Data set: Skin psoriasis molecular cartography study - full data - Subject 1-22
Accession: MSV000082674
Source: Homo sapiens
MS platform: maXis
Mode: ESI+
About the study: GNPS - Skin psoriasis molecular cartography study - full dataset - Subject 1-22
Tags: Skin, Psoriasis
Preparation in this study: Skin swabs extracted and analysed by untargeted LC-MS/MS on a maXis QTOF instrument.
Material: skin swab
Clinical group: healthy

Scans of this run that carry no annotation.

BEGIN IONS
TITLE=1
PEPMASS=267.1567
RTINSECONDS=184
81.0687 5
105.0665 2
145.0974 2
163.0337 2
164.0820 1
181.0102 2
228.2298 5
233.1084 3
249.1098 27
250.1173 6
251.0882 3
265.1448 2
267.1548 100
END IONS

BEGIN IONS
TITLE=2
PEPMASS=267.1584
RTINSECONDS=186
159.0854 2
161.0600 1
163.0684 2
165.0656 1
206.1212 1
249.1159 11
250.1226 1
267.1556 100
END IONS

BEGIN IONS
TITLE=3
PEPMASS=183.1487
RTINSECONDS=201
117.9832 11
123.0495 12
128.9879 8
136.9501 11
141.9544 10
156.1379 90
159.9685 54
177.9809 5
183.1474 100
END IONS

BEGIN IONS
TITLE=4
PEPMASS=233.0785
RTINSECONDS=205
188.1323 3
233.0774 100
END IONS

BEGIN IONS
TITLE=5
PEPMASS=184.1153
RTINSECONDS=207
96.0876 11
115.0588 10
118.9421 16
143.0887 19
156.1430 11
158.1354 5
159.9646 11
161.0990 61
163.1112 10
167.1056 8
179.1098 27
184.1136 100
END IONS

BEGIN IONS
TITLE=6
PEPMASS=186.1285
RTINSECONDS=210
89.0382 15
97.0282 17
127.0882 14
139.1076 16
146.1093 14
163.1158 100
176.0264 14
181.0900 17
181.1262 23
181.9483 19
END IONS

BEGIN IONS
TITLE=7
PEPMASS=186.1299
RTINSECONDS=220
144.9890 7
163.1149 100
163.9426 10
164.1214 9
181.1254 34
181.9509 8
182.1228 11
END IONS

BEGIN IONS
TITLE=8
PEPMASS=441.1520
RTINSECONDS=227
125.0953 9
127.0888 8
140.0647 7
190.0649 7
220.0657 7
251.0968 8
258.9847 10
267.0801 7
269.0172 7
277.1431 6
282.0916 7
296.0828 5
311.1944 7
311.2206 8
316.0124 6
339.1242 13
353.1995 7
354.2166 8
368.8030 6
399.0945 8
439.2556 8
441.1558 100
END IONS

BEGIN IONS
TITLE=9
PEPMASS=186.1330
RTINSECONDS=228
127.0932 9
128.0895 9
129.0870 8
144.9325 7
144.9854 13
145.1011 13
163.1139 100
167.0338 12
181.1261 32
184.1274 7
END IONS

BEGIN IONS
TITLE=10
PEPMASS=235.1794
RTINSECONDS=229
86.0954 12
173.0983 4
177.0148 3
194.1195 4
206.0874 5
211.9327 3
217.1193 3
235.1830 100
END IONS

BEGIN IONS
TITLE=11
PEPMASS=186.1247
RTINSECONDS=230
95.0161 14
103.0564 10
117.0713 10
127.0972 16
145.1022 41
146.1119 11
153.0955 8
154.9556 14
163.1143 100
164.1138 32
175.9659 5
180.0189 8
181.1238 65
182.1230 10
END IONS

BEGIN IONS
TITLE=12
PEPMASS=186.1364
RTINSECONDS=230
93.0326 12
99.0620 7
107.0514 8
145.1018 17
163.1137 100
164.1131 9
166.1212 8
181.1282 7
182.1289 10
END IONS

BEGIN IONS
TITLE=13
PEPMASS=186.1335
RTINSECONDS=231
93.0379 6
121.0635 9
127.0916 6
145.0965 12
163.0661 4
163.1161 100
164.1194 23
176.9712 8
181.0101 6
181.1277 22
183.0690 5
186.1302 90
END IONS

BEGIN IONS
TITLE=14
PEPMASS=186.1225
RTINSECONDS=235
121.0690 5
127.0938 9
145.1080 5
163.1151 100
164.1204 8
181.1257 19
182.1275 7
END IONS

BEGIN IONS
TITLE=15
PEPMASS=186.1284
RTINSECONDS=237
93.0367 6
104.0551 6
128.0995 14
129.0889 4
145.1043 17
163.1149 91
164.1143 5
167.1082 6
181.1232 46
186.1297 100
END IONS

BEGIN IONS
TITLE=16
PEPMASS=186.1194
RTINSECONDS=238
75.0239 5
100.0607 4
102.0289 6
107.0513 6
121.0724 7
127.0929 13
145.1072 14
158.1238 6
163.1145 100
163.9373 5
164.1145 5
181.1279 13
END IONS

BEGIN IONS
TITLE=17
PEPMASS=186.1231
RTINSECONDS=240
121.0650 9
127.0924 5
139.0773 5
145.1033 6
163.1152 100
163.9766 6
164.1131 10
170.0536 6
180.0180 6
181.1232 21
182.1311 5
183.1227 5
184.0524 6
END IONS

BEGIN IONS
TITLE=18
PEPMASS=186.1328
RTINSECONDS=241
97.9934 3
127.0905 11
145.1037 9
161.1055 6
163.1128 77
164.1066 4
164.1244 7
181.1257 46
182.1241 6
186.1299 100
END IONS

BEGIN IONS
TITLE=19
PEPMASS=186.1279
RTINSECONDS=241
79.0200 9
83.0808 7
93.0324 4
116.0538 6
127.0936 11
128.0884 4
145.1018 14
163.1155 79
164.1168 23
165.1170 5
167.1125 6
181.1236 25
186.1291 100
END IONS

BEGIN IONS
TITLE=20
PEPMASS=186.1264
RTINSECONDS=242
101.0557 7
127.0943 8
128.0920 10
145.1008 10
163.1146 100
163.9384 6
164.1142 26
181.1278 31
186.1299 86
END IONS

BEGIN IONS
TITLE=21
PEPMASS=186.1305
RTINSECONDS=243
97.0454 5
127.0922 10
135.0854 4
145.1024 6
163.1141 100
164.1178 7
181.1247 48
186.1316 72
END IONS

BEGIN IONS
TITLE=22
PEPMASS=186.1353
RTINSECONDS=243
90.0415 5
93.0359 6
97.1024 4
127.0933 9
145.0986 6
163.1143 100
164.1197 17
181.1242 32
END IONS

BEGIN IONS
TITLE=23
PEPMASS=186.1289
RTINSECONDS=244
127.0928 7
145.1039 13
146.1084 6
163.1144 100
164.1174 11
181.1256 32
182.1265 7
186.1325 84
END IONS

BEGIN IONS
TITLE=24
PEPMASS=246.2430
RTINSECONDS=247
102.0889 10
115.0687 5
205.1291 13
206.0305 13
211.0161 7
219.0229 12
246.2456 100
END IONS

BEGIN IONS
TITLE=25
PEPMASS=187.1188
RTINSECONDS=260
128.0928 34
145.1028 7
163.0001 22
163.1116 95
163.9400 28
165.1177 25
173.1534 33
181.1276 41
181.9557 16
187.1186 100
END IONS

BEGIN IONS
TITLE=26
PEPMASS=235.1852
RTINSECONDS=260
86.0972 100
166.0083 33
184.9530 13
199.0938 21
201.1498 21
END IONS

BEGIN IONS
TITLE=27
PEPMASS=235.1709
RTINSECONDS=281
86.0943 100
101.1207 78
155.1836 46
177.0138 42
212.9855 53
224.9329 30
END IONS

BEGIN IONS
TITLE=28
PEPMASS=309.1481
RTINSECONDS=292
131.0421 3
133.0626 7
157.0670 14
161.0620 7
163.0793 14
173.0675 10
175.0757 14
187.0834 11
217.1056 9
219.0772 4
234.0674 7
235.0807 19
236.0791 18
239.1016 8
249.9321 5
267.0864 3
272.8802 5
309.1519 100
END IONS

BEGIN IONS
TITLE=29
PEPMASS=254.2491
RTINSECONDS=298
97.0998 11
136.0028 7
137.0951 9
185.1101 5
195.1328 7
196.1724 9
212.2052 6
233.0394 9
254.2507 100
END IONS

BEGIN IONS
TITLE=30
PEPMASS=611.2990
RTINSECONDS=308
173.0594 48
197.0853 40
211.0919 56
226.0805 100
284.9769 42
339.1295 56
347.2215 51
351.1381 36
385.1918 38
389.1800 55
408.3091 50
423.1938 57
424.2245 63
481.1012 40
486.8781 47
493.2789 40
507.2798 36
537.2684 35
541.7692 52
572.3602 48
608.0102 37
608.2095 56
END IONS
